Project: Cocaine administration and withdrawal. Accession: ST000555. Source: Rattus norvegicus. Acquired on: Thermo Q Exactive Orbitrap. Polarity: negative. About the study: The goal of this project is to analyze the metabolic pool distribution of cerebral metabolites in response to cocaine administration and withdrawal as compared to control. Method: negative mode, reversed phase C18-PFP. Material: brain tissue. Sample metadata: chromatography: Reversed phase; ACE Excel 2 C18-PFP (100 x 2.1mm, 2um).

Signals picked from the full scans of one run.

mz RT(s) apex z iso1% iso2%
405.3 222 9.7e3 - - -
694.4 223 2.2e4 1 22 -
581.3 223 1.5e4 - - -
969.9 223 1.5e4 1 31 -
994.2 223 1.4e4 - - -
745.3 223 1.2e4 - - -
852.9 223 9.5e3 1 36 -
358.2 223 7.8e3 1 28 -
621.8 224 1.3e4 - - -
778.3 224 1.0e4 - - -
881.8 224 1.0e4 1 19 -
879.3 224 1.4e4 1 38 -
905.4 224 8.7e3 - - -
463.3 224 6.2e3 - - -
806.1 225 2.5e4 1 20 -
283.2 225 7.9e3 - - -
589.3 225 7.0e3 - - -
755.2 225 2.1e4 - - -
751.5 226 2.4e4 1 27 -
755.8 226 9.3e3 - - -
241.1 226 2.4e4 1 10 -
802.0 226 1.0e4 - - -
802.7 227 2.2e4 - - -
872.3 227 1.2e4 1 53 -
641.7 227 9.7e3 1 23 -
230.1 227 5.9e3 - - -
830.8 228 1.8e4 1 17 -
974.3 228 7.2e3 - - -
330.3 228 6.1e3 1 37 -
780.1 228 1.3e4 - - -
930.0 228 6.1e3 - - -
820.1 229 2.6e4 1 15 -
969.2 229 1.5e4 1 42 -
492.2 229 6.5e3 - - -
869.6 229 1.0e4 1 74 -
615.6 229 9.8e3 - - -
888.6 230 1.3e4 - - -
610.6 230 5.8e3 - - -
532.4 230 1.2e4 - - -
843.6 230 7.3e3 - - -
